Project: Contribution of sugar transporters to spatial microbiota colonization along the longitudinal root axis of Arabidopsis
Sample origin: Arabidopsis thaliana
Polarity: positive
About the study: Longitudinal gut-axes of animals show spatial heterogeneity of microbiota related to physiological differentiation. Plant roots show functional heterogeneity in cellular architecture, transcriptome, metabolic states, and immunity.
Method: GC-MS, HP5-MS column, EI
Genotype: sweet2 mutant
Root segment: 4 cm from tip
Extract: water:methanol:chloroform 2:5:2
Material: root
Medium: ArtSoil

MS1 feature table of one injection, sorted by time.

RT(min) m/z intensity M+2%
9.29 119.0 2.1e3 -
9.29 104.0 1.2e3 -
9.30 222.1 2.1e3 -
9.30 88.9 1.5e3 -
9.31 341.0 1.3e3 -
9.31 95.0 1.4e3 -
9.32 175.0 1.5e3 -
9.32 141.0 1.2e3 -
9.32 86.0 2.0e3 -
9.32 227.0 1.3e3 -
9.33 285.1 3.9e3 11
9.33 174.0 2.5e3 -
9.35 241.0 4.7e3 11
9.35 99.0 3.0e3 -
9.35 256.0 2.9e3 -
9.35 113.0 2.1e3 -
9.36 255.0 2.8e3 -
9.38 142.9 1.9e3 -
9.42 170.0 1.8e3 -
9.42 191.0 1.7e3 -
9.42 103.0 4.5e3 -
9.42 205.0 1.1e3 -
9.45 443.2 3.6e3 29
9.45 282.0 1.5e3 -
9.46 221.1 9.1e3 16
9.46 355.1 4.9e3 21
9.46 281.0 4.6e3 -
9.46 267.0 3.7e3 -
9.46 268.0 1.6e3 -
9.46 224.0 1.4e3 -
9.46 217.0 2.3e3 -
9.46 252.0 1.5e3 -
9.46 269.0 1.2e3 -
9.48 225.0 1.4e3 -
9.50 61.0 1.8e3 -
9.51 207.0 4.2e3 -
9.51 143.0 2.3e3 -
9.51 171.1 3.3e3 -
9.51 68.1 3.0e3 -
9.51 187.1 2.6e3 -
9.51 101.0 2.1e3 -
9.51 169.0 1.3e3 -
9.51 67.1 7.7e3 -
9.51 81.1 7.4e3 -
9.51 157.1 6.7e3 21
9.51 86.0 4.0e3 -
9.51 153.0 2.3e3 -
9.51 141.1 1.9e3 -
9.51 185.1 1.9e3 -
9.51 172.1 1.4e3 -
9.51 139.0 1.2e3 -
9.52 154.1 1.2e3 -
9.53 155.1 1.3e3 -
9.55 256.0 1.7e3 -
9.55 241.0 5.6e3 14
9.59 151.0 2.2e3 -
9.59 65.0 1.5e3 -
9.60 119.0 1.0e4 -
9.60 91.0 5.2e3 -
9.60 150.0 2.5e3 -
9.60 86.0 1.9e3 -
9.60 114.1 6.1e3 -
9.60 203.1 3.6e3 -
9.60 208.0 3.2e3 -
9.60 89.0 2.3e3 -
9.60 133.0 1.0e4 -
9.60 189.0 1.0e4 -
9.60 216.1 7.9e3 -
9.60 117.0 7.6e3 -
9.60 132.0 6.8e3 -
9.60 207.0 6.6e3 -
9.60 103.0 5.6e3 -
9.60 101.0 5.0e3 -
9.60 221.1 4.2e3 10
9.60 190.0 4.2e3 -
9.60 115.0 3.7e3 -
9.60 174.0 2.9e3 -
9.60 191.0 2.7e3 -
9.60 102.0 2.7e3 -
9.60 172.0 2.1e3 -
9.60 144.0 1.9e3 -
9.60 157.9 1.4e3 -
9.61 217.1 3.2e3 -
9.61 163.0 2.3e3 20
9.61 173.0 1.6e3 -
9.61 88.0 1.5e3 -
9.61 202.0 1.4e3 -
9.61 175.0 1.4e3 -
9.61 99.0 1.7e3 -
9.64 84.0 1.4e3 -
9.64 221.0 2.3e3 -
9.65 230.1 2.6e3 17
9.65 215.1 1.3e3 -
9.65 280.9 1.2e3 -
9.67 111.0 1.4e3 -
9.67 129.0 4.3e3 -
9.69 66.7 1.5e3 -
9.72 67.0 1.4e3 -
9.72 179.0 1.1e3 -
9.75 111.0 1.1e3 -
9.75 217.0 1.5e3 -
9.76 102.0 1.6e3 -
9.76 101.0 2.1e3 -
9.76 262.0 1.3e3 -
9.76 247.0 3.2e3 -
9.76 115.9 2.1e3 -
9.79 121.0 1.5e3 -
9.79 108.0 1.4e3 -
9.80 95.1 2.0e3 -
9.80 93.0 1.8e3 -
9.80 136.1 1.8e3 -
9.81 240.0 2.7e3 -
9.81 281.0 1.6e3 29
9.82 221.0 3.6e3 13
9.82 143.0 2.6e3 -
9.82 116.0 1.9e3 -
9.82 355.0 1.4e3 21
9.82 307.0 1.2e3 -
9.82 117.0 9.0e3 -
9.82 306.1 3.1e3 -
9.82 234.0 1.9e3 -
9.82 233.1 1.7e3 -
9.83 185.0 1.4e3 -
9.83 145.1 9.8e3 -
9.83 111.1 3.9e3 -
9.83 219.0 2.0e3 -
9.83 303.1 1.7e3 20
9.88 171.0 3.8e3 -
9.90 115.0 3.3e3 -
9.90 186.0 2.0e3 -
9.90 144.0 1.2e3 -
9.90 202.1 1.0e4 -
9.90 203.0 9.8e3 -
9.90 133.0 9.5e3 -
9.90 132.0 6.4e3 -
9.90 114.0 4.9e3 -
9.90 294.1 4.3e3 -
9.90 204.0 4.2e3 -
9.90 230.0 3.5e3 -
9.90 172.0 2.4e3 -
9.90 159.0 2.3e3 -
9.90 188.0 2.1e3 -
9.90 160.0 1.9e3 -
9.90 158.0 1.8e3 -
9.90 205.0 1.8e3 -
9.90 176.0 1.6e3 -
9.90 231.1 1.4e3 -
9.90 248.1 1.3e3 21
9.90 320.1 8.1e3 15
9.90 191.0 3.4e3 -
9.90 174.0 2.2e3 -
9.90 216.1 1.5e3 -
9.90 276.1 1.2e3 -
9.91 155.1 5.6e3 -
9.91 96.0 3.5e3 -
9.91 82.0 2.7e3 -
9.91 156.0 1.3e3 -
9.91 125.1 1.2e3 -
9.91 112.1 1.0e4 -
9.91 83.1 9.8e3 -
9.91 141.1 9.3e3 -
9.91 97.1 7.7e3 -
9.91 140.1 6.2e3 -
9.91 154.1 4.6e3 -
9.91 199.1 3.5e3 -
9.91 111.1 3.0e3 -
9.91 169.1 3.0e3 -
9.91 157.0 2.5e3 -
9.91 68.1 2.2e3 -
9.91 173.0 2.1e3 -
9.91 168.1 1.9e3 -
9.91 228.1 6.0e3 -
9.91 89.0 3.7e3 -
9.91 66.9 2.6e3 -
9.93 142.0 3.5e3 -
9.93 268.0 1.7e3 -
9.95 174.0 2.0e3 -
9.95 233.1 1.8e3 -
9.97 228.1 1.7e3 -
9.97 128.0 2.7e3 -
9.97 257.0 1.2e3 -
9.98 337.1 3.8e3 -
9.98 156.1 3.4e3 -
9.98 181.1 3.2e3 -
9.98 153.0 2.7e3 -
9.98 352.1 1.4e3 -
9.98 283.1 6.9e3 10
9.98 238.0 2.5e3 -
9.98 114.0 1.5e3 -
9.98 68.0 1.2e3 -
9.99 338.9 1.2e3 -
9.99 206.0 1.2e3 -
9.99 204.0 1.9e3 -
9.99 157.0 1.7e3 -
9.99 357.0 1.6e3 -
9.99 281.0 1.0e4 -
9.99 267.0 5.9e3 21
9.99 355.1 5.8e3 -
9.99 261.0 4.9e3 15
9.99 191.0 4.1e3 20
